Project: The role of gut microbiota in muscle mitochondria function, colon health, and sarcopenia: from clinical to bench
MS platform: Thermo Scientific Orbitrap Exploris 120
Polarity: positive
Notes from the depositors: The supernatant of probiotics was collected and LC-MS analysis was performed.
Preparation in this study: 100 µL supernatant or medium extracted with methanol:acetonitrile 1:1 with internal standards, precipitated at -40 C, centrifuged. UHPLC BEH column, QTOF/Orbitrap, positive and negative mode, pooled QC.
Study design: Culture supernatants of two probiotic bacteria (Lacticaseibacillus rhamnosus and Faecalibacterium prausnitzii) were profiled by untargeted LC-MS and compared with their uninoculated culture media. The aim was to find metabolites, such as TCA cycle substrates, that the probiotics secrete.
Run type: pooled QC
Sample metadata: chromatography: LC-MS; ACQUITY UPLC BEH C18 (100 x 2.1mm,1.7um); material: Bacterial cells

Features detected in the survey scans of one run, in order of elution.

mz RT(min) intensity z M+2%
851.5 3.02 9.5e5 - -
575.3 3.02 7.3e5 - -
539.3 3.02 4.8e5 - -
905.5 3.02 4.7e5 - -
343.2 3.03 1.3e6 - -
123.0 3.03 1.3e6 - -
147.1 3.03 1.3e6 - -
310.1 3.04 5.4e6 1 -
736.4 3.04 4.2e6 1 -
425.2 3.04 3.9e6 - -
136.1 3.04 3.8e6 - -
284.1 3.04 3.5e6 - -
265.1 3.04 2.9e6 - -
381.2 3.04 2.3e6 - -
195.1 3.04 2.1e6 - -
307.1 3.04 1.8e6 - -
404.2 3.04 1.7e6 - -
228.2 3.04 1.3e6 - -
744.3 3.04 1.2e6 - -
217.2 3.04 1.1e6 - -
591.3 3.04 9.9e5 - -
1001.5 3.04 9.7e5 1 -
314.1 3.04 8.5e5 - -
488.2 3.04 8.1e5 - -
655.3 3.04 7.6e5 - -
701.4 3.04 6.1e5 - -
386.1 3.04 5.7e5 - -
379.1 3.04 5.7e5 - -
679.4 3.04 5.1e5 - -
440.2 3.04 4.7e5 - -
245.1 3.05 3.5e6 - -
371.2 3.05 3.1e6 - -
144.1 3.05 1.6e6 - -
219.0 3.05 9.8e5 - -
558.3 3.05 8.3e5 - -
186.1 3.05 7.4e5 - -
658.3 3.05 7.2e5 - -
658.8 3.05 5.8e5 - -
820.9 3.05 5.6e5 - -
463.1 3.05 5.3e5 - -
